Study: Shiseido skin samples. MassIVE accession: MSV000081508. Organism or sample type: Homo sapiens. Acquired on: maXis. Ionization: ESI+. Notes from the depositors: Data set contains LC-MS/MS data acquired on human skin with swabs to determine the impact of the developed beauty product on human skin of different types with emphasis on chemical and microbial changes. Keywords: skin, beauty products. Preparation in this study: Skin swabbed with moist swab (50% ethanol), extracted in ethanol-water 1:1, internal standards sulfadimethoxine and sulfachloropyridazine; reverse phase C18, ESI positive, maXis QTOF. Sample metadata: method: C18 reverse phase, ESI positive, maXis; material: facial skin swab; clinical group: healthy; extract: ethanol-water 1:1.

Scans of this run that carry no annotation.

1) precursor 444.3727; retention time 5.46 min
444.368 , 100;
325.274 , 30;
117.091 , 15;
103.078 , 11;
147.104 , 10;
133.082 , 10;
149.095 , 9;
156.087 , 8;
439.278 , 7;
192.136 , 7;
199.133 , 7;
326.279 , 7;
161.121 , 7;
148.122 , 7

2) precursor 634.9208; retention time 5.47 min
634.912 , 100;
103.077 , 94;
117.091 , 58;
147.102 , 48;
133.085 , 30;
89.060 , 25;
161.118 , 22;
219.160 , 19;
221.142 , 19;
632.952 , 19;
549.330 , 17;
191.124 , 16;
633.359 , 16;
461.269 , 15

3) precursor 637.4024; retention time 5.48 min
635.419 , 100;
117.092 , 80;
634.914 , 73;
133.086 , 66;
103.076 , 56;
147.104 , 45;
89.060 , 42;
634.383 , 41;
131.111 , 35;
148.107 , 33;
635.372 , 31;
545.457 , 29;
509.750 , 27;
373.213 , 26

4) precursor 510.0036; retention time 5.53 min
507.502 , 100;
498.493 , 35;
502.471 , 21;
503.045 , 20;
121.099 , 17;
422.216 , 17;
400.271 , 14;
504.831 , 14;
368.454 , 14;
299.156 , 13;
508.303 , 13;
507.991 , 12;
101.060 , 12;
373.151 , 12

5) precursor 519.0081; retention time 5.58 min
117.091 , 100;
507.495 , 100;
103.075 , 46;
498.493 , 34;
147.104 , 30;
191.125 , 26;
383.760 , 26;
516.494 , 25;
148.105 , 24;
417.251 , 23;
516.980 , 22;
305.156 , 21;
381.218 , 21;
516.607 , 20

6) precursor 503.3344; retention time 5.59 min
117.092 , 100;
103.076 , 92;
161.118 , 87;
99.079 , 73;
147.098 , 67;
245.158 , 62;
133.087 , 60;
354.826 , 44;
235.163 , 44;
441.779 , 44;
180.114 , 41;
87.080 , 39;
297.205 , 38;
223.145 , 38

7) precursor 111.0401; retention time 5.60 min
90.527 , 100;
99.531 , 50;
108.537 , 41;
79.018 , 39;
88.019 , 35;
99.509 , 11;
88.712 , 4

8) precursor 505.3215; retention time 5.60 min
505.314 , 100;
89.060 , 19;
502.826 , 19;
503.324 , 16;
161.117 , 16;
452.782 , 15;
104.078 , 13;
359.203 , 12;
503.061 , 12;
502.335 , 11;
191.129 , 11;
485.763 , 11;
339.390 , 11;
371.208 , 11

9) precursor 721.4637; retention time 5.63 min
103.074 , 100;
177.112 , 89;
719.427 , 72;
191.128 , 49;
117.116 , 48;
434.762 , 47;
175.134 , 46;
486.813 , 45;
147.100 , 42;
536.304 , 42;
89.061 , 41;
235.153 , 41;
470.719 , 41;
161.121 , 40

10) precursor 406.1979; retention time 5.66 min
388.184 , 100;
214.013 , 65;
196.912 , 57;
358.182 , 55;
350.886 , 48;
224.933 , 47;
390.166 , 47;
241.122 , 46;
269.127 , 45;
394.208 , 45;
310.209 , 44;
237.133 , 42;
223.920 , 41;
382.993 , 40

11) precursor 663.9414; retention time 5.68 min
663.935 , 100;
117.090 , 69;
175.133 , 51;
579.992 , 48;
589.687 , 37;
257.134 , 35;
601.024 , 34;
469.826 , 33;
522.802 , 30;
161.129 , 29;
161.119 , 28;
242.146 , 27;
608.921 , 27;
312.208 , 27

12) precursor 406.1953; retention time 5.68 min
406.191 , 100;
322.935 , 22;
223.932 , 21;
275.074 , 18;
174.974 , 17;
242.099 , 17;
339.874 , 17;
314.864 , 16;
251.168 , 15;
388.258 , 15;
238.139 , 14;
388.887 , 13;
370.886 , 12;
388.182 , 12

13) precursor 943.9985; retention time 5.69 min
943.994 , 100;
901.596 , 6;
942.429 , 5;
454.941 , 4;
121.062 , 4;
390.161 , 4;
395.285 , 4;
774.439 , 4;
858.549 , 4;
595.368 , 4;
487.822 , 4;
353.302 , 4;
569.120 , 4;
681.288 , 4

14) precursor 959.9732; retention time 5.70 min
403.031 , 100;
447.431 , 90;
830.711 , 89;
413.909 , 88;
256.158 , 87;
573.241 , 79;
265.144 , 75;
957.493 , 73;
650.165 , 71;
476.248 , 70;
653.394 , 68;
727.424 , 65;
370.200 , 63;
349.174 , 62

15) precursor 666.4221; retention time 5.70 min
666.416 , 100;
663.944 , 11;
133.085 , 7;
390.848 , 7;
664.446 , 7;
267.121 , 6;
458.801 , 6;
587.274 , 6;
407.041 , 6;
424.849 , 6;
447.419 , 6;
249.176 , 6;
213.106 , 6;
253.177 , 6

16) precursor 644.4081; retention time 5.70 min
644.399 , 100;
642.407 , 15;
103.075 , 11;
527.983 , 11;
239.145 , 9;
541.784 , 9;
641.396 , 8;
641.922 , 8;
633.917 , 8;
408.193 , 8;
484.819 , 7;
252.211 , 7;
552.080 , 7;
623.368 , 6

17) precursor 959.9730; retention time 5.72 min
959.973 , 100;
483.062 , 19;
313.213 , 17;
523.208 , 16;
644.172 , 15;
955.172 , 15;
197.132 , 14;
525.366 , 14;
949.020 , 14;
682.519 , 13;
696.843 , 13;
956.465 , 13;
796.287 , 12;
617.444 , 12

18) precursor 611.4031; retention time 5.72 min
117.089 , 100;
161.119 , 95;
103.078 , 58;
147.106 , 54;
175.139 , 41;
239.152 , 41;
133.088 , 35;
177.113 , 34;
447.844 , 30;
392.323 , 29;
173.095 , 29;
237.170 , 28;
415.297 , 27;
129.092 , 27

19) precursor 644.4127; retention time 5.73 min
386.892 , 100;
429.040 , 95;
252.173 , 94;
475.731 , 92;
642.419 , 89;
361.300 , 85;
131.112 , 85;
602.817 , 85;
269.088 , 82;
460.235 , 80;
505.795 , 80;
87.081 , 80;
532.024 , 80;
290.197 , 77

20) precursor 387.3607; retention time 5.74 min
296.295 , 100;
387.357 , 75;
297.296 , 33;
334.863 , 12;
180.173 , 9;
284.899 , 8;
287.076 , 8;
370.884 , 8;
310.252 , 8;
256.884 , 7;
307.952 , 7;
125.101 , 6;
385.710 , 6;
285.099 , 6

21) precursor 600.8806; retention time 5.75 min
600.880 , 100;
89.059 , 49;
597.885 , 33;
117.094 , 31;
339.128 , 21;
103.076 , 19;
599.026 , 18;
147.101 , 17;
244.090 , 17;
598.415 , 17;
487.292 , 16;
449.079 , 16;
230.148 , 15;
285.167 , 15

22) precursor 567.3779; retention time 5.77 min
103.077 , 100;
117.092 , 74;
529.153 , 73;
205.145 , 60;
565.328 , 59;
194.125 , 39;
565.684 , 37;
261.170 , 37;
211.089 , 35;
147.102 , 34;
437.856 , 33;
502.807 , 33;
209.146 , 32;
161.119 , 32

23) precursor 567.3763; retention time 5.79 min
103.078 , 100;
175.135 , 40;
449.209 , 31;
147.105 , 30;
216.138 , 30;
404.097 , 27;
219.152 , 24;
493.344 , 23;
419.218 , 22;
565.332 , 22;
318.191 , 21;
117.093 , 21;
133.100 , 21;
291.204 , 20

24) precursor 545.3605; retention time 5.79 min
103.074 , 100;
133.089 , 92;
330.891 , 59;
99.046 , 55;
431.264 , 55;
543.335 , 55;
374.235 , 55;
542.667 , 51;
173.112 , 50;
235.157 , 50;
308.912 , 50;
529.748 , 50;
107.070 , 49;
206.115 , 49

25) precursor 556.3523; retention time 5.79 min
556.350 , 100;
208.087 , 10;
209.118 , 10;
339.239 , 9;
258.177 , 9;
207.150 , 8;
553.352 , 8;
147.105 , 8;
175.091 , 7;
182.108 , 7;
479.728 , 7;
245.116 , 6;
167.020 , 6;
405.863 , 6

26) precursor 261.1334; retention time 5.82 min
261.135 , 100;
228.161 , 58;
237.170 , 14;
259.111 , 11;
259.280 , 9;
166.069 , 9

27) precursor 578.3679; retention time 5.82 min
578.365 , 100;
133.085 , 43;
427.230 , 29;
103.077 , 26;
575.924 , 26;
447.734 , 25;
361.201 , 25;
192.135 , 24;
375.182 , 24;
519.320 , 24;
189.120 , 23;
225.194 , 23;
513.717 , 22;
551.298 , 21

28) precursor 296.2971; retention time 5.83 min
296.296 , 100;
250.050 , 9;
279.235 , 8;
230.931 , 8;
243.077 , 7;
99.077 , 7;
189.162 , 6;
294.202 , 6;
278.011 , 5;
277.178 , 5;
234.072 , 4;
289.779 , 4;
253.119 , 3

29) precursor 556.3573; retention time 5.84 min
556.351 , 100;
161.113 , 72;
551.663 , 33;
216.137 , 32;
553.347 , 32;
554.306 , 31;
444.269 , 31;
554.374 , 30;
261.832 , 26;
365.846 , 26;
515.955 , 26;
389.884 , 25;
425.251 , 24;
289.004 , 24

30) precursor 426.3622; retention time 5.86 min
426.357 , 100;
307.263 , 71;
405.155 , 13;
308.277 , 10;
308.269 , 9;
209.084 , 7;
95.085 , 6;
390.218 , 6;
303.835 , 5;
121.096 , 5;
418.118 , 5;
221.149 , 5;
359.153 , 5;
374.854 , 5

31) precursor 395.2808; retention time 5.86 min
395.279 , 100;
393.209 , 25;
371.863 , 14;
116.116 , 11;
385.020 , 11;
183.135 , 10;
296.844 , 10;
245.058 , 10;
209.116 , 9;
217.029 , 9;
351.406 , 8;
393.728 , 8;
366.173 , 8;
266.129 , 8

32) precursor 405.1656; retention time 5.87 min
405.163 , 100;
369.140 , 69;
282.853 , 50;
241.939 , 32;
386.877 , 32;
261.910 , 27;
327.862 , 27;
397.759 , 25;
349.241 , 24;
266.125 , 22;
352.129 , 22;
329.208 , 22;
293.058 , 20;
377.192 , 19

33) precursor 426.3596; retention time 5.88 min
426.358 , 100;
307.264 , 52;
308.271 , 20;
95.088 , 14;
406.162 , 12;
351.394 , 9;
423.177 , 8;
405.163 , 8;
424.171 , 8;
369.374 , 7;
409.155 , 7;
387.152 , 7;
217.891 , 7;
146.123 , 7

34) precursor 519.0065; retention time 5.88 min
517.338 , 100;
498.490 , 85;
507.506 , 66;
89.060 , 29;
516.268 , 28;
516.090 , 26;
517.275 , 25;
228.203 , 24;
155.095 , 24;
329.167 , 23;
502.810 , 23;
191.126 , 23;
101.061 , 22;
516.513 , 22

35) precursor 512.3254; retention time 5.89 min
507.500 , 100;
512.322 , 64;
133.085 , 24;
219.155 , 23;
507.585 , 21;
285.164 , 19;
216.140 , 17;
388.198 , 17;
275.878 , 17;
232.945 , 16;
506.966 , 16;
177.108 , 15;
245.148 , 15;
457.249 , 15

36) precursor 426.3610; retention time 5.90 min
426.356 , 100;
308.263 , 65;
307.267 , 57;
95.090 , 13;
94.072 , 13;
252.209 , 12;
189.043 , 12;
204.111 , 11;
319.136 , 11;
329.886 , 11;
333.260 , 11;
308.918 , 10;
323.221 , 10;
325.122 , 10

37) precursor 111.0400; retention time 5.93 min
88.022 , 100;
97.030 , 62;
99.014 , 54;
88.003 , 43;
91.025 , 41;
96.008 , 35;
100.032 , 35;
79.016 , 20;
74.943 , 17

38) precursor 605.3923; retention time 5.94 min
605.386 , 100;
309.281 , 10;
103.076 , 9;
117.091 , 8;
517.785 , 8;
131.110 , 8;
133.083 , 7;
603.412 , 7;
603.337 , 7;
191.125 , 6;
283.174 , 6;
401.364 , 6;
598.022 , 6;
294.320 , 6

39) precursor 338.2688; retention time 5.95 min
338.265 , 100;
249.181 , 11;
243.865 , 10;
321.187 , 9;
296.345 , 9;
151.100 , 9;
316.020 , 9;
146.992 , 9;
328.170 , 9;
227.118 , 9;
136.043 , 7;
179.033 , 7;
318.860 , 6;
320.900 , 6

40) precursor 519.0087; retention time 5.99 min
517.340 , 100;
507.495 , 38;
498.508 , 18;
307.315 , 15;
103.077 , 10;
105.071 , 9;
191.138 , 9;
101.052 , 8;
516.287 , 8;
382.227 , 8;
441.993 , 8;
398.187 , 8;
153.112 , 7;
409.270 , 7

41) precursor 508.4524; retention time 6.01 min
508.447 , 100;
295.308 , 23;
296.316 , 18;
189.045 , 9;
498.495 , 8;
349.902 , 7;
310.285 , 6;
496.493 , 6;
329.265 , 6;
506.866 , 6;
265.891 , 5;
381.383 , 5;
487.996 , 5;
451.487 , 5

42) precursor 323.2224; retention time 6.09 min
323.219 , 100;
321.243 , 11;
300.913 , 9;
275.892 , 9;
294.901 , 9;
195.102 , 8;
278.100 , 7;
264.233 , 4;
265.063 , 2;
265.213 , 2;
147.118 , 2;
295.116 , 2

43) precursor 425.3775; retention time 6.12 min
322.311 , 100;
425.381 , 34;
323.322 , 29;
85.029 , 13;
373.867 , 11;
360.044 , 11;
368.654 , 11;
366.214 , 11;
292.164 , 9;
423.736 , 9;
408.867 , 8;
391.182 , 8;
339.104 , 8;
309.282 , 8

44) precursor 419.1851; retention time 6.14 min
419.186 , 100;
394.278 , 27;
302.867 , 24;
416.704 , 22;
401.167 , 21;
332.675 , 19;
148.976 , 18;
341.261 , 17;
320.912 , 17;
417.190 , 17;
312.378 , 17;
293.155 , 16;
276.856 , 16;
160.074 , 16

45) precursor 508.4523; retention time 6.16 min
508.446 , 100;
227.174 , 38;
282.281 , 10;
89.062 , 10;
228.185 , 9;
498.499 , 7;
342.923 , 7;
506.468 , 7;
210.170 , 6;
275.170 , 6;
375.887 , 5;
466.325 , 5;
293.861 , 5;
83.088 , 5

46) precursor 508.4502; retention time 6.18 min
508.448 , 100;
227.177 , 26;
283.280 , 8;
282.283 , 8;
89.058 , 8;
209.167 , 6;
506.815 , 6;
228.182 , 6;
452.492 , 6;
505.284 , 5;
337.202 , 5;
393.722 , 5;
433.946 , 5;
498.488 , 5

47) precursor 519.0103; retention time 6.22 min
507.507 , 100;
498.486 , 95;
227.202 , 73;
446.856 , 40;
293.142 , 33;
464.033 , 32;
358.204 , 31;
251.074 , 30;
369.366 , 30;
200.120 , 29;
103.091 , 29;
137.057 , 29;
392.896 , 29;
516.294 , 29

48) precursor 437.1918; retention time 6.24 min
437.187 , 100;
419.180 , 96;
401.176 , 28;
383.167 , 19;
420.183 , 16;
371.182 , 14;
310.885 , 12;
366.151 , 11;
321.126 , 11;
332.895 , 11;
375.215 , 11;
384.152 , 10;
365.142 , 10;
390.001 , 10

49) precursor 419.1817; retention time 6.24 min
419.180 , 100;
401.172 , 25;
227.196 , 20;
312.160 , 18;
384.176 , 17;
365.176 , 17;
321.262 , 16;
333.069 , 16;
343.155 , 15;
365.138 , 15;
332.886 , 14;
259.008 , 14;
282.227 , 14;
322.853 , 14

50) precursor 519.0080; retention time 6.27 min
498.486 , 100;
517.015 , 88;
422.726 , 67;
507.495 , 65;
428.771 , 64;
243.091 , 63;
309.337 , 62;
83.048 , 60;
498.544 , 59;
510.002 , 59;
517.373 , 57;
516.516 , 56;
517.308 , 53;
267.058 , 52

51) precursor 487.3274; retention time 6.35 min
487.324 , 100;
276.141 , 4;
417.150 , 4;
310.910 , 4;
485.803 , 4;
141.089 , 3;
105.092 , 3;
363.428 , 3;
275.062 , 3;
177.110 , 3;
478.033 , 3;
407.343 , 3;
468.922 , 3;
166.926 , 3

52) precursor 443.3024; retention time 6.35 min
443.299 , 100;
417.764 , 8;
393.209 , 7;
207.072 , 7;
273.171 , 7;
133.088 , 6;
242.890 , 6;
352.436 , 6;
419.184 , 6;
219.147 , 5;
424.339 , 5;
305.263 , 5;
364.045 , 5;
384.186 , 5

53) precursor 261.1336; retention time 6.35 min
261.135 , 100;
207.212 , 19;
136.072 , 17;
123.079 , 12;
259.159 , 12

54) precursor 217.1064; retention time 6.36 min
217.108 , 100;
149.012 , 17;
215.060 , 14;
167.030 , 14;
123.043 , 10;
150.017 , 7

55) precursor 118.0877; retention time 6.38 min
118.087 , 100;
106.518 , 11

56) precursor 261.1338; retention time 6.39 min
261.133 , 100;
239.942 , 14;
203.017 , 13;
248.942 , 6

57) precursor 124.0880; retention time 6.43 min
124.089 , 100;
124.036 , 12;
123.575 , 4

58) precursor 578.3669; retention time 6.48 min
578.362 , 100;
576.398 , 13;
283.171 , 10;
575.874 , 9;
568.364 , 9;
430.768 , 9;
115.077 , 8;
461.175 , 7;
157.122 , 7;
188.103 , 7;
281.893 , 7;
567.396 , 7;
349.179 , 7;
552.910 , 7

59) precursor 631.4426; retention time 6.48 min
631.439 , 100;
307.261 , 86;
629.333 , 78;
518.796 , 76;
133.084 , 66;
277.204 , 64;
117.092 , 62;
177.111 , 62;
267.232 , 58;
629.603 , 58;
102.067 , 56;
529.284 , 56;
100.041 , 55;
184.055 , 54

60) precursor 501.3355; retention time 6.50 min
133.087 , 100;
89.060 , 67;
117.091 , 45;
213.219 , 40;
289.163 , 35;
454.770 , 31;
333.195 , 31;
499.357 , 29;
221.140 , 28;
175.097 , 28;
251.084 , 25;
210.109 , 25;
362.221 , 24;
298.112 , 22

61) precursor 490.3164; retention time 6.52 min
490.311 , 100;
487.836 , 8;
89.060 , 7;
487.798 , 7;
113.130 , 7;
257.243 , 6;
395.228 , 5;
479.821 , 5;
487.304 , 5;
488.315 , 5;
133.091 , 5;
453.331 , 5;
283.175 , 4;
209.205 , 4

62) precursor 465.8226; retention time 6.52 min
133.087 , 100;
177.113 , 91;
89.059 , 90;
457.307 , 74;
210.116 , 68;
373.206 , 51;
233.071 , 51;
464.304 , 48;
463.293 , 46;
111.120 , 44;
457.805 , 44;
166.090 , 43;
283.175 , 38;
333.185 , 38

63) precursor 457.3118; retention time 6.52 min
177.114 , 100;
457.314 , 88;
89.062 , 88;
221.140 , 84;
133.088 , 60;
333.185 , 57;
199.126 , 46;
301.282 , 36;
455.289 , 35;
257.251 , 32;
113.140 , 29;
159.063 , 28;
373.218 , 28;
398.363 , 27

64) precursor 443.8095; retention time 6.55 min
133.090 , 100;
423.519 , 63;
165.126 , 53;
435.287 , 49;
353.238 , 49;
385.176 , 43;
85.102 , 42;
188.107 , 42;
282.275 , 39;
309.274 , 37;
323.225 , 37;
212.103 , 37;
347.154 , 36;
139.117 , 33

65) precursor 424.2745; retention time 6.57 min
424.277 , 100;
163.065 , 29;
401.265 , 28;
324.324 , 28;
255.087 , 27;
133.097 , 23;
332.852 , 22;
177.162 , 22;
153.085 , 21;
330.839 , 21;
325.325 , 20;
368.822 , 19;
133.078 , 18;
385.223 , 18

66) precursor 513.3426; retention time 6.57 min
513.340 , 100;
251.079 , 9;
177.111 , 8;
141.114 , 6;
342.810 , 5;
394.840 , 5;
360.844 , 5;
203.067 , 5;
176.100 , 4;
435.786 , 4;
406.830 , 4;
209.053 , 4;
330.376 , 4;
498.506 , 4

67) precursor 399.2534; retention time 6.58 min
399.249 , 100;
397.191 , 14;
188.104 , 13;
387.289 , 12;
292.902 , 12;
355.696 , 12;
233.068 , 12;
284.904 , 12;
296.178 , 11;
377.251 , 11;
394.215 , 9;
379.315 , 9;
305.843 , 9;
377.234 , 8

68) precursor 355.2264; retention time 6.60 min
355.225 , 100;
333.210 , 20;
207.049 , 11;
289.182 , 10;
244.217 , 10;
257.132 , 10;
321.123 , 10;
314.947 , 9;
167.040 , 9;
316.682 , 9;
250.938 , 9;
338.874 , 8;
210.151 , 8;
233.063 , 8

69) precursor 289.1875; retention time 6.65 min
207.052 , 100;
161.066 , 92;
233.066 , 88;
277.912 , 76;
103.039 , 67;
267.168 , 67;
278.926 , 59;
205.092 , 57;
267.945 , 53;
273.233 , 50;
205.042 , 44;
251.100 , 39;
199.112 , 36;
249.046 , 36

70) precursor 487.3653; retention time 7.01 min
487.358 , 100;
485.119 , 15;
219.104 , 8;
397.785 , 8;
159.114 , 6;
260.151 , 5;
111.045 , 5;
392.831 , 5;
383.173 , 5;
160.009 , 5;
281.259 , 5;
292.176 , 4;
371.224 , 4;
485.289 , 4

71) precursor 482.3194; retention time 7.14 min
482.314 , 100;
133.089 , 10;
479.308 , 9;
479.811 , 9;
177.114 , 5;
373.216 , 5;
217.102 , 3;
254.135 , 3;
463.255 , 3;
471.317 , 3;
337.664 , 3;
480.304 , 3;
320.686 , 3;
333.195 , 3

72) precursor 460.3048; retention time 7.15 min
460.304 , 100;
457.806 , 11;
233.069 , 10;
133.085 , 9;
458.315 , 9;
457.307 , 8;
377.212 , 7;
457.291 , 7;
351.200 , 7;
239.153 , 5;
178.118 , 5;
153.093 , 5;
83.085 , 5;
221.136 , 4

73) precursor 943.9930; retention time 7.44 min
943.993 , 100;
940.625 , 27;
311.294 , 19;
939.641 , 13;
941.627 , 12;
459.393 , 10;
664.020 , 9;
918.553 , 9;
595.923 , 8;
808.605 , 7;
475.172 , 7;
294.189 , 7;
927.014 , 6;
345.232 , 6

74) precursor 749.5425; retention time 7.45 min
749.538 , 100;
311.296 , 4;
339.329 , 2;
393.139 , 2;
630.687 , 2;
155.099 , 1;
747.205 , 1;
339.081 , 1;
530.332 , 1;
745.596 , 1;
680.145 , 1;
736.176 , 1;
746.474 , 1;
721.556 , 1

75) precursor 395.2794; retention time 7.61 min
395.283 , 100;
367.211 , 57;
372.200 , 42;
87.081 , 29;
209.078 , 29;
380.322 , 28;
351.833 , 26;
350.205 , 22;
374.223 , 21;
121.101 , 21;
241.070 , 20;
313.161 , 20;
137.096 , 20;
390.210 , 20

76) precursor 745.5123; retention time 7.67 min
745.504 , 100;
183.102 , 2;
311.291 , 2;
500.796 , 2;
180.979 , 2;
743.546 , 2;
542.984 , 2;
742.557 , 2;
159.100 , 1;
309.279 , 1;
715.467 , 1;
199.095 , 1;
539.363 , 1;
271.258 , 1

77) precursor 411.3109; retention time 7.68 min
409.344 , 100;
409.298 , 97;
362.966 , 83;
172.985 , 76;
374.132 , 70;
221.071 , 64;
233.230 , 56;
352.751 , 46;
365.285 , 39;
319.253 , 37

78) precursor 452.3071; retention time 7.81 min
450.332 , 100;
254.133 , 79;
205.092 , 74;
89.061 , 70;
166.092 , 59;
252.203 , 58;
353.270 , 55;
390.310 , 55;
330.186 , 46;
441.310 , 44;
173.110 , 41;
374.128 , 38;
178.110 , 37;
407.151 , 34

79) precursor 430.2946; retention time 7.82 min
430.292 , 100;
89.060 , 13;
405.772 , 8;
109.108 , 8;
428.776 , 7;
348.783 , 7;
428.277 , 6;
300.228 , 6;
300.884 , 6;
379.215 , 6;
393.178 , 5;
206.970 , 5;
350.188 , 5;
379.325 , 4

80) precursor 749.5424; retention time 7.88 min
749.538 , 100;
747.524 , 13;
689.490 , 3;
714.932 , 2;
612.738 , 2;
711.736 , 2;
281.131 , 2;
171.136 , 2;
309.274 , 1;
319.245 , 1;
392.077 , 1;
161.136 , 1;
614.321 , 1;
745.572 , 1

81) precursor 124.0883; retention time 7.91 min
124.088 , 100;
92.035 , 9

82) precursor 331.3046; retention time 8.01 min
331.305 , 100;
313.297 , 36;
131.089 , 28;
295.284 , 14;
315.308 , 13;
95.015 , 12;
117.073 , 12;
162.896 , 11;
181.128 , 11;
99.059 , 10;
109.105 , 9;
310.186 , 8;
329.201 , 8;
266.065 , 6

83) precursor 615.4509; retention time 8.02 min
615.445 , 100;
361.301 , 9;
613.446 , 8;
596.474 , 8;
445.231 , 8;
612.437 , 8;
613.399 , 7;
613.486 , 7;
315.190 , 6;
218.051 , 6;
567.681 , 5;
306.176 , 5;
517.761 , 5;
396.353 , 5

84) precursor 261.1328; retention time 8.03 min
261.129 , 100;
259.069 , 13;
228.934 , 11;
238.927 , 11

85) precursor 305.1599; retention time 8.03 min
305.158 , 100;
158.964 , 12;
231.877 , 11;
245.031 , 11;
238.911 , 11;
299.063 , 10;
186.916 , 9;
262.831 , 8;
239.907 , 6;
266.909 , 6

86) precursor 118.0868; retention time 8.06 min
118.085 , 100;
117.976 , 12;
117.095 , 5

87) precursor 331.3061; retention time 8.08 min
331.305 , 100;
121.070 , 20;
219.112 , 16;
311.289 , 14;
276.250 , 14;
125.130 , 13;
329.194 , 11;
295.854 , 11;
131.088 , 6

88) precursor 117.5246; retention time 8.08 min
117.064 , 100

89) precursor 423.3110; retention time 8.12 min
342.838 , 100;
257.209 , 96;
380.762 , 90;
240.918 , 84;
329.322 , 63;
255.067 , 38

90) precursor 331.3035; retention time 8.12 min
331.305 , 100;
285.805 , 24;
139.086 , 21;
313.299 , 20;
75.022 , 17;
249.876 , 17;
287.097 , 16;
295.277 , 10

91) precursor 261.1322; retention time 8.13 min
261.135 , 100;
221.159 , 10;
220.124 , 9;
245.427 , 3
